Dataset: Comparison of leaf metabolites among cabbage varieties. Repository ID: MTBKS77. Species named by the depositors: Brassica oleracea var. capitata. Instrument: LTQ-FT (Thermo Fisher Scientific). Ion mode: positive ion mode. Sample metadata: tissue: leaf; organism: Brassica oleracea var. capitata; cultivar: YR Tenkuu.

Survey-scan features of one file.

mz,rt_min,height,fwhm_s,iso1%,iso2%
311.994,48.33,1.0e4,52,-,-
1125.725,48.39,1.2e4,27,-,-
776.233,48.39,1.0e4,25,-,-
611.167,48.39,9.0e3,9,-,-
266.232,48.42,2.1e4,25,-,-
1040.481,48.42,1.2e4,13,-,-
643.587,48.42,9.1e3,41,-,-
308.000,48.45,3.1e4,29,-,-
376.022,48.45,1.8e4,20,-,-
1139.694,48.45,1.0e4,33,-,-
1102.616,48.45,9.1e3,18,-,-
1118.763,48.45,8.1e3,24,-,-
380.040,48.48,2.5e4,16,-,-
345.281,48.51,1.4e4,16,-,-
391.284,48.51,1.2e4,16,-,-
223.563,48.51,1.1e4,22,-,-
1495.732,48.54,1.7e4,32,-,-
249.206,48.54,1.5e4,54,-,-
1043.654,48.54,1.2e4,47,-,-
1168.698,48.57,1.7e4,49,-,-
612.288,48.57,1.2e4,11,-,-
716.597,48.60,2.6e4,52,-,-
818.413,48.60,1.7e4,278,-,-
1101.615,48.60,1.4e4,49,-,-
1169.204,48.60,1.1e4,18,-,-
519.138,48.60,1.1e4,33,-,-
719.577,48.60,9.4e3,34,-,-
716.553,48.63,3.8e4,49,46,24
726.344,48.63,3.6e4,78,-,-
738.549,48.63,3.2e4,58,55,-
1125.603,48.63,1.4e4,20,-,-
376.051,48.63,7.7e3,31,-,-
309.997,48.66,2.6e4,14,-,-
1101.767,48.66,1.3e4,34,-,-
554.157,48.66,6.0e3,11,-,-
382.029,48.69,3.2e4,18,-,-
717.601,48.69,1.0e4,45,-,-
540.958,48.69,5.7e3,22,-,-
1432.125,48.72,3.0e4,23,-,-
1434.129,48.72,1.4e4,22,-,-
470.356,48.72,1.3e4,20,-,-
308.000,48.75,3.3e4,9,-,-
1324.840,48.75,3.1e4,51,87,34
379.029,48.75,1.3e4,78,-,-
727.395,48.75,1.0e4,20,-,-
223.562,48.78,1.1e4,27,-,-
810.956,48.78,9.3e3,9,-,-
311.995,48.78,7.9e3,13,-,-
381.035,48.81,4.4e4,7,-,-
327.271,48.81,2.6e4,37,-,-
376.022,48.81,1.4e4,18,-,-
716.583,48.84,3.8e4,27,-,-
345.281,48.84,1.5e4,13,-,-
378.018,48.84,1.3e4,36,-,-
308.000,48.87,3.7e4,25,-,-
309.997,48.87,3.4e4,25,-,-
1433.130,48.87,2.2e4,38,-,-
391.284,48.87,9.7e3,9,-,-
554.158,48.87,9.0e3,16,-,-
1122.644,48.87,8.8e3,42,-,-
716.509,48.90,1.3e4,53,-,-
1139.582,48.90,1.1e4,14,-,-
621.270,48.90,1.1e4,14,-,-
1124.794,48.90,8.0e3,29,-,-
1102.617,48.93,7.8e3,13,-,-
1038.485,48.96,1.2e4,36,-,-
1140.576,48.96,1.2e4,122,-,-
850.251,48.96,9.3e3,36,-,-
381.035,48.99,4.2e4,11,-,-
380.039,48.99,2.0e4,18,-,-
470.357,48.99,1.6e4,33,-,-
610.306,48.99,1.2e4,22,-,-
609.315,49.02,6.7e3,22,-,-
1139.573,49.05,1.6e4,139,-,-
249.206,49.05,1.2e4,60,-,-
628.170,49.05,6.4e3,7,-,-
629.193,49.08,2.6e4,116,-,-
376.022,49.08,2.1e4,26,-,-
898.631,49.08,2.0e4,101,-,-
623.287,49.08,1.5e4,29,-,-
680.480,49.08,1.4e4,94,-,-
810.939,49.08,1.4e4,40,-,-
810.341,49.08,9.6e3,26,-,-
1139.697,49.08,9.6e3,15,-,-
754.525,49.08,7.4e3,22,-,-
811.439,49.08,6.7e3,22,-,-
551.853,49.11,1.6e4,27,-,-
1102.636,49.11,1.0e4,13,-,-
266.232,49.14,2.2e4,13,-,-
664.456,49.17,1.3e4,42,-,-
539.627,49.17,1.3e4,38,-,-
537.149,49.17,1.2e4,49,-,-
376.012,49.17,4.4e3,15,-,-
235.165,49.20,2.3e4,7,-,-
382.039,49.20,7.3e3,20,-,-
628.177,49.20,6.3e3,13,-,-
810.436,49.23,1.5e4,80,-,-
359.741,49.23,1.1e4,22,-,-
541.281,49.26,2.6e4,74,-,-
309.997,49.26,2.4e4,7,-,-
1124.721,49.29,4.0e4,47,-,-
897.627,49.29,2.7e4,128,-,-
663.453,49.29,2.2e4,94,-,-
1107.679,49.29,1.0e4,33,-,-
1218.777,49.32,2.7e4,145,-,-
630.191,49.32,2.0e4,62,-,-
782.570,49.32,1.6e4,100,-,-
463.131,49.32,1.4e4,29,-,-
1119.765,49.32,1.1e4,11,-,-
311.995,49.32,1.1e4,35,-,-
376.051,49.32,7.9e3,54,-,-
378.018,49.35,1.7e4,18,-,-
1101.615,49.35,9.9e3,22,-,-
688.521,49.35,8.5e3,16,-,-
540.594,49.35,6.7e3,36,-,-
540.604,49.39,1.2e4,16,-,-
1200.764,49.39,1.2e4,14,75,-
539.599,49.39,1.1e4,13,-,-
810.454,49.39,1.0e4,58,-,-
223.560,49.39,8.1e3,22,-,-
497.111,49.41,1.1e4,63,-,-
1014.499,49.41,9.4e3,11,-,-
960.661,49.41,9.4e3,35,-,-
223.557,49.41,6.0e3,18,-,-
1107.672,49.45,1.0e4,12,-,-
540.927,49.45,4.8e3,14,-,-
309.997,49.48,2.9e4,23,-,-
235.165,49.51,3.1e4,16,-,-
539.619,49.51,1.4e4,9,-,-
727.395,49.51,9.9e3,67,-,-
1139.735,49.51,9.5e3,27,-,-
379.047,49.51,9.3e3,23,-,-
811.884,49.51,7.3e3,12,-,-
609.315,49.51,5.9e3,18,-,-
381.035,49.53,4.3e4,18,20,-
403.232,49.53,2.4e4,11,-,-
345.282,49.53,1.7e4,53,-,-
818.915,49.53,1.2e4,44,-,-
382.020,49.53,5.0e3,18,-,-
644.495,49.59,1.7e4,15,-,-
1124.538,49.59,1.4e4,40,-,-
810.938,49.59,1.3e4,32,-,-
1040.484,49.59,1.0e4,14,-,-
1118.794,49.59,6.9e3,11,-,-
382.029,49.62,3.2e4,7,-,-
235.165,49.62,2.6e4,18,-,-
266.232,49.62,2.1e4,13,-,-
727.336,49.62,1.4e4,27,-,-
1123.794,49.62,1.2e4,34,-,-
1104.706,49.62,8.4e3,7,-,-
382.036,49.62,6.8e3,20,-,-
811.402,49.68,2.2e4,16,-,-
621.271,49.68,1.1e4,14,-,-
359.752,49.72,1.6e4,14,-,-
1273.736,49.72,9.9e3,41,-,-
1124.793,49.72,9.0e3,13,-,-
781.537,49.75,1.0e4,22,-,-
308.001,49.78,2.8e4,16,-,-
1140.738,49.78,8.6e3,23,-,-
585.440,49.81,1.2e4,25,-,-
309.997,49.84,2.8e4,32,-,-
1185.169,49.84,1.7e4,25,-,-
600.468,49.84,1.3e4,14,-,-
766.499,49.84,1.1e4,34,-,-
381.035,49.87,4.3e4,23,-,-
585.429,49.87,1.8e4,34,44,-
1039.489,49.87,1.6e4,25,-,-
780.533,49.87,1.6e4,85,-,-
1101.614,49.87,1.5e4,52,62,-
586.445,49.87,9.0e3,9,-,-
628.172,49.87,8.3e3,27,-,-
539.615,49.89,1.6e4,14,-,-
556.173,49.89,1.4e4,34,-,-
1184.167,49.92,3.8e4,40,-,-
764.464,49.92,1.5e4,19,-,-
586.466,49.92,1.1e4,19,-,-
1140.701,49.92,9.5e3,32,-,-
765.570,49.92,9.1e3,21,-,-
1119.769,49.92,8.5e3,14,-,-
235.165,49.95,2.9e4,9,-,-
1122.536,49.95,1.6e4,28,-,-
769.506,49.95,1.1e4,11,-,-
537.150,49.95,9.4e3,9,-,-
376.051,49.95,6.7e3,16,-,-
864.584,49.98,2.7e4,23,64,-
556.442,49.98,2.7e4,14,-,-
817.558,49.98,2.0e4,23,-,-
1101.633,49.98,1.4e4,32,63,-
585.472,49.98,1.3e4,16,-,-
747.490,49.98,1.3e4,21,-,-
567.441,49.98,1.1e4,11,-,-
380.047,49.98,7.7e3,11,-,-
785.461,50.04,2.2e4,27,-,-
235.169,50.04,4.5e3,16,-,-
1183.666,50.07,3.1e4,28,-,-
626.478,50.07,2.0e4,30,-,-
1038.485,50.07,1.5e4,49,-,-
769.471,50.07,1.5e4,41,-,-
749.512,50.07,1.3e4,34,-,-
378.048,50.07,1.2e4,54,-,-
